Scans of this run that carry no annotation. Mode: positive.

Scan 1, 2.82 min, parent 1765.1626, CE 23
{"mz_values": [153.4245, 314.9283, 319.5045, 319.6526, 349.0827, 514.2374, 724.4319, 840.4747],
 "intensity_values": [82, 82, 71, 83, 87, 80, 100, 84]}

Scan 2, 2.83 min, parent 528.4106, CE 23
{"mz_values": [70.9222, 79.9372, 119.9032, 157.8690, 170.0623],
 "intensity_values": [89, 100, 92, 94, 100]}

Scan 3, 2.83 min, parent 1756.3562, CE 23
{"mz_values": [221.3587, 356.9105, 383.4059, 431.8501],
 "intensity_values": [71, 79, 100, 76]}

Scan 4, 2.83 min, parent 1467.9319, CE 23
{"mz_values": [193.8997, 473.7841, 560.0410, 980.7352, 1178.3829, 1188.5232, 1347.4414],
 "intensity_values": [77, 79, 83, 100, 75, 89, 75]}

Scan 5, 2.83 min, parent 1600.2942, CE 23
{"mz_values": [230.2585, 249.3316, 249.8308, 295.7805, 618.0552, 656.0057, 1486.0093],
 "intensity_values": [86, 77, 86, 81, 81, 89, 100]}

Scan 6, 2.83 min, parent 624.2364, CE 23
{"mz_values": [88.9013, 90.1085, 138.1438, 253.8668, 258.7170, 440.1231, 476.5692, 500.7902],
 "intensity_values": [87, 81, 90, 86, 87, 82, 91, 100]}

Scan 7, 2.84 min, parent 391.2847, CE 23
{"mz_values": [50.0553, 104.0317, 217.0145, 320.1839],
 "intensity_values": [100, 99, 92, 89]}

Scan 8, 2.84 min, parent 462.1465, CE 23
{"mz_values": [56.0663, 61.9604, 76.9374, 88.9540, 203.0711, 265.2537, 283.7292, 453.4339],
 "intensity_values": [81, 91, 94, 77, 100, 83, 85, 84]}

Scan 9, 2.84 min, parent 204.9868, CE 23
{"mz_values": [88.9782, 118.1500, 176.9922, 184.0947, 188.0743, 202.9388, 204.9871],
 "intensity_values": [21, 9, 11, 12, 12, 9, 100]}

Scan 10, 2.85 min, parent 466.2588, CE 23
{"mz_values": [197.9953, 216.9172, 267.7477, 454.4251],
 "intensity_values": [99, 100, 81, 93]}

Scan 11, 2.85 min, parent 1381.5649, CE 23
{"mz_values": [317.1333, 440.7109, 485.4614, 562.0203, 1058.7780],
 "intensity_values": [84, 74, 100, 86, 80]}

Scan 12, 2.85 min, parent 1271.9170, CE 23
{"mz_values": [132.8351, 146.8216, 229.8525, 509.0326, 777.2269, 814.9067, 934.1473],
 "intensity_values": [69, 77, 76, 86, 93, 82, 100]}

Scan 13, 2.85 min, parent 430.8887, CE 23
{"mz_values": [52.0101, 209.2140, 228.9362, 326.1204, 361.0260, 372.1639, 425.1287],
 "intensity_values": [49, 51, 58, 52, 100, 54, 51]}

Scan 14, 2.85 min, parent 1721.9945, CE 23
{"mz_values": [221.1179, 236.9367, 266.0929, 680.4957, 681.8924, 830.5875, 922.6664, 955.6225, 1346.4603],
 "intensity_values": [86, 100, 92, 80, 86, 90, 97, 86, 88]}

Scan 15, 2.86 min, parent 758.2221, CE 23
{"mz_values": [80.9479, 90.9094, 92.0692, 96.9756, 149.0450, 167.0553, 190.0571, 202.0888, 221.0847, 225.0429, 239.0948, 242.0257, 281.0513, 295.1034, 299.0617, 302.7069, 341.0164, 346.6507, 355.0704, 359.0282, 377.3773, 415.0369, 429.0887, 503.1069, 598.7922, 758.2245],
 "intensity_values": [8, 4, 4, 4, 7, 8, 4, 9, 15, 7, 24, 5, 28, 8, 100, 4, 6, 5, 38, 43, 4, 35, 69, 59, 5, 10]}

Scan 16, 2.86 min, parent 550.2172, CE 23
{"mz_values": [59.3610, 83.7501, 87.6251, 98.4769, 120.0240, 326.7472],
 "intensity_values": [80, 91, 100, 97, 96, 87]}

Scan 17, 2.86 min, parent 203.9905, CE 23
{"mz_values": [82.0537, 116.8593, 203.9906],
 "intensity_values": [12, 12, 100]}

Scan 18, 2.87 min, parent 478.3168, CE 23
{"mz_values": [59.0280, 64.3716, 78.8651, 85.5033, 86.2573, 110.1887, 146.3467, 167.4601, 404.4209, 416.5010],
 "intensity_values": [100, 99, 90, 85, 91, 96, 94, 87, 96, 90]}

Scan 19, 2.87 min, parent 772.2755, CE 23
{"mz_values": [98.0373, 295.1048, 494.7854, 501.0759, 501.9425],
 "intensity_values": [91, 85, 100, 83, 87]}

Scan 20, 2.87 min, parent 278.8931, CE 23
{"mz_values": [64.0272, 64.9426, 72.0980, 80.9478, 239.3003, 267.7985],
 "intensity_values": [69, 77, 67, 100, 84, 76]}

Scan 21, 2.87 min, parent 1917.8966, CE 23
{"mz_values": [164.2042, 202.0889, 218.3852, 249.3313, 252.0715, 275.2372, 289.8498, 742.5000, 937.1128, 1044.1948, 1064.5671, 1186.0922],
 "intensity_values": [48, 100, 57, 53, 49, 49, 52, 54, 54, 59, 63, 60]}

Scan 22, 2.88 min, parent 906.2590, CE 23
{"mz_values": [112.8797, 285.9177, 343.2346, 355.0711, 429.0883, 577.7336, 618.9170, 671.9578],
 "intensity_values": [37, 35, 33, 100, 54, 35, 41, 35]}

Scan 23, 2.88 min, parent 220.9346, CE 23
{"mz_values": [57.0232, 90.9766, 118.0322, 148.8293, 165.0552, 181.9837, 202.0890],
 "intensity_values": [32, 100, 27, 32, 31, 26, 49]}

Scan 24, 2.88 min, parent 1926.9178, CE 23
{"mz_values": [162.9133, 196.4703, 202.0888, 242.5255, 317.0526, 375.4755, 1713.1714],
 "intensity_values": [53, 58, 100, 53, 60, 53, 54]}

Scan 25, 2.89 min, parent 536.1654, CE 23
{"mz_values": [159.9508, 202.0659, 269.8401, 281.0519, 299.0617, 415.0351, 503.1076],
 "intensity_values": [21, 51, 21, 33, 100, 21, 36]}

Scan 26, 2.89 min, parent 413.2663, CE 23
{"mz_values": [51.9739, 58.0099, 88.9781, 132.1357, 158.1051, 369.4101, 413.2658],
 "intensity_values": [16, 19, 18, 17, 17, 18, 100]}

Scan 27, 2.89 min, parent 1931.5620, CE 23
{"mz_values": [170.7049, 194.7560, 262.4877, 391.1708, 394.6825, 464.0490, 479.1676, 705.4871, 815.1287, 821.5228, 1460.8201],
 "intensity_values": [78, 77, 78, 78, 77, 82, 76, 77, 80, 100, 78]}

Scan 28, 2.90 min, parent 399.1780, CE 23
{"mz_values": [57.9580, 121.8591, 124.9263, 156.9740, 182.0290, 238.9058, 323.2370, 399.1778],
 "intensity_values": [3, 3, 2, 3, 3, 3, 3, 100]}

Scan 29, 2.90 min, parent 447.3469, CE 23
{"mz_values": [74.9885, 192.9031, 260.7424, 429.1484],
 "intensity_values": [98, 87, 80, 100]}

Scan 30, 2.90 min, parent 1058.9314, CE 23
{"mz_values": [202.0888, 202.9178, 343.2238, 416.6996, 588.1932, 719.6642, 814.4896],
 "intensity_values": [100, 55, 59, 60, 65, 65, 74]}

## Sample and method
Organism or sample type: Homo sapiens
Acquired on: Thermo Orbitrap Exploris 240
Time: 48 hours post infection
Material: cultured fibroblast cells
Strain: HFF-hTERT fibroblasts
Treatment: HCMV infection (TB40/E-GFP)
Study: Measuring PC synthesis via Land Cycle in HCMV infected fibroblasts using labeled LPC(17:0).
